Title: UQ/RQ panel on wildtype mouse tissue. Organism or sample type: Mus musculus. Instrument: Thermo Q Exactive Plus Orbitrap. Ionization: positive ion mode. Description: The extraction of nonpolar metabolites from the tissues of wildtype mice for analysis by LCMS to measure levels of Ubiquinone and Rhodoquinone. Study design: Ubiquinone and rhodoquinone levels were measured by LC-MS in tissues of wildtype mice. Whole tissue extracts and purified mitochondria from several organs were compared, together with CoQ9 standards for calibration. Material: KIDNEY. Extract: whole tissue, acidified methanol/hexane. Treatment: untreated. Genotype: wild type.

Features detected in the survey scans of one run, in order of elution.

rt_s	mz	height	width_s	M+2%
554	908.681	2.9e4	16	-
554	899.749	2.9e4	4	-
554	630.621	2.5e4	25	-
554	927.714	2.4e4	7	-
554	729.410	2.4e4	6	-
554	751.523	2.1e4	1	-
554	914.736	2.1e4	2	-
554	819.596	1.8e4	20	-
554	969.725	1.8e4	9	-
554	967.716	1.8e4	7	-
554	926.744	1.7e4	2	-
554	765.528	2.0e4	10	-
554	632.650	2.0e4	2	-
555	937.719	2.2e4	2	-
555	872.761	1.9e4	2	-
556	666.639	2.4e4	32	-
556	748.551	1.9e4	13	-
556	776.575	1.9e4	22	-
557	899.747	2.6e4	4	-
557	954.806	2.5e4	10	27
557	841.679	2.2e4	3	-
557	723.515	2.0e4	2	-
557	879.604	1.7e4	3	-
557	927.733	1.7e4	2	-
557	934.880	2.6e4	18	-
557	701.404	2.5e4	4	-
557	939.715	2.4e4	3	-
557	732.558	2.0e4	11	-
557	839.630	1.8e4	2	-
557	863.616	1.7e4	1	-
557	879.752	1.7e4	4	-
558	760.587	1.9e4	24	-
558	937.719	2.5e4	6	-
558	941.703	2.9e4	5	-
558	738.504	1.7e4	2	-
559	610.617	4.3e4	9	-
559	767.529	1.9e4	11	-
559	944.721	1.7e4	4	-
559	927.730	1.8e4	2	-
559	669.422	1.9e4	7	-
560	807.564	1.8e4	2	-
560	866.676	1.8e4	4	-
560	701.412	3.3e4	5	-
560	872.752	2.1e4	3	-
560	937.825	2.1e4	7	-
560	765.527	1.7e4	5	-
561	953.804	3.7e4	14	-
561	730.565	1.9e4	16	-
561	932.868	2.1e4	10	-
561	925.753	3.3e4	5	-
561	632.650	2.3e4	3	-
561	835.576	2.1e4	4	-
561	791.553	2.1e4	2	-
561	934.700	2.0e4	9	-
561	944.715	2.0e4	2	-
561	942.710	2.0e4	5	-
561	839.641	1.7e4	4	-
561	889.665	2.2e4	16	-
561	738.510	1.8e4	4	-
561	727.458	1.9e4	18	-
562	871.724	3.9e4	42	-
562	631.554	3.2e4	55	-
562	701.405	3.1e4	7	-
562	884.676	2.3e4	1	-
562	931.683	2.2e4	10	-
562	945.727	2.1e4	5	-
562	814.568	2.0e4	5	-
562	872.749	1.9e4	2	-
562	914.733	1.8e4	6	-
562	791.545	1.8e4	3	-
562	882.653	1.8e4	1	-
562	731.484	1.8e4	10	-
562	610.633	4.3e4	3	-
562	886.694	2.1e4	2	-
563	765.532	1.7e4	2	-
564	899.752	2.8e4	4	-
564	788.627	2.2e4	6	-
564	954.809	2.1e4	3	-
564	810.559	2.3e4	22	-
564	632.649	1.9e4	5	-
564	726.454	1.9e4	35	-
564	796.525	1.8e4	12	-
564	704.519	1.7e4	12	-
564	661.506	2.1e4	10	-
564	871.735	2.6e4	2	-
564	807.574	1.7e4	5	-
565	886.705	2.5e4	24	-
565	710.513	2.2e4	30	-
565	775.574	1.9e4	9	-
565	748.550	1.7e4	9	-
565	649.449	1.7e4	8	-
565	727.452	1.7e4	1	-
565	934.700	2.1e4	7	-
565	605.418	1.8e4	1	-
565	926.740	1.7e4	3	-
565	677.481	1.9e4	3	-
566	645.507	2.0e4	7	-
566	937.697	3.3e4	3	-
566	939.720	2.5e4	8	-
566	738.517	2.1e4	5	-
566	729.409	2.2e4	8	-
566	881.638	2.6e4	12	-
566	938.701	2.3e4	4	-
566	610.618	4.2e4	4	-
566	925.757	2.6e4	4	-
566	969.743	1.8e4	1	-
566	811.579	1.7e4	1	-
567	610.633	4.5e4	1	-
567	899.748	2.6e4	4	-
567	927.776	1.9e4	2	-
567	879.598	1.9e4	4	-
567	843.697	1.7e4	3	-
567	934.720	1.7e4	2	-
568	931.676	1.9e4	4	-
568	879.622	1.8e4	1	-
568	748.554	1.9e4	3	-
568	731.484	1.8e4	6	-
568	767.530	1.8e4	14	-
568	905.629	2.1e4	3	-
569	649.442	1.7e4	4	-
569	774.567	1.7e4	5	-
569	658.511	2.5e4	20	-
569	841.680	2.2e4	11	-
569	732.556	2.0e4	4	-
569	927.786	2.6e4	2	-
569	738.508	1.8e4	3	-
569	811.567	1.7e4	5	-
570	610.617	4.3e4	2	-
570	947.730	1.9e4	5	-
570	814.563	1.8e4	1	-
570	748.546	1.7e4	1	-
570	927.773	2.2e4	1	-
570	638.617	2.2e4	11	-
570	758.572	1.8e4	27	-
571	791.555	2.0e4	9	-
571	645.508	1.8e4	11	-
571	767.540	1.9e4	3	-
571	933.699	3.9e4	2	-
571	939.728	3.0e4	6	-
571	839.645	2.1e4	3	-
571	931.677	2.1e4	3	-
571	928.778	1.9e4	4	-
571	738.511	1.9e4	5	-
571	872.763	1.9e4	6	-
571	879.622	1.8e4	8	-
571	677.483	1.8e4	2	-
571	953.786	1.8e4	2	-
571	942.700	1.7e4	3	-
572	748.553	1.9e4	5	-
572	899.754	2.2e4	3	-
572	938.712	2.1e4	5	-
572	661.505	2.0e4	11	-
572	788.618	2.0e4	2	-
572	925.737	2.5e4	1	-
572	649.449	1.7e4	2	-
573	765.528	2.1e4	10	-
573	889.670	2.2e4	1	-
573	866.688	1.8e4	3	-
573	635.463	2.9e4	73	-
573	731.483	1.8e4	6	-
573	682.487	1.9e4	14	-
573	710.513	1.8e4	15	-
573	760.586	1.8e4	13	-
573	727.460	1.7e4	7	-
574	841.676	2.3e4	3	-
574	889.658	1.7e4	1	-
574	941.708	3.2e4	7	-
574	938.720	2.7e4	8	-
574	814.564	2.3e4	4	-
574	702.538	1.8e4	1	-
574	889.669	2.3e4	2	-
574	753.519	1.8e4	5	-
574	914.733	1.8e4	3	-
575	732.554	1.9e4	3	-
575	776.573	1.8e4	9	-
575	729.411	1.7e4	4	-
576	940.735	1.7e4	1	-
576	807.576	1.7e4	1	-
576	727.454	1.7e4	1	-
576	927.784	2.1e4	1	-
576	810.561	1.9e4	4	-
576	939.721	2.5e4	2	-
576	738.516	1.8e4	2	-
576	814.569	1.7e4	3	-
577	751.527	2.1e4	24	-
577	686.436	3.4e4	60	-
577	610.617	4.5e4	8	-
578	811.569	1.7e4	1	-
578	765.528	1.8e4	3	-
578	843.699	1.7e4	1	-
578	774.558	1.9e4	3	-
578	638.643	1.8e4	3	-
578	935.711	5.6e4	25	-
578	883.676	5.1e4	57	-
578	870.714	4.9e4	6	-
578	924.757	4.7e4	7	-
578	885.697	4.4e4	22	-
578	933.696	4.3e4	19	-
578	941.704	3.6e4	3	-
578	865.675	3.6e4	24	-
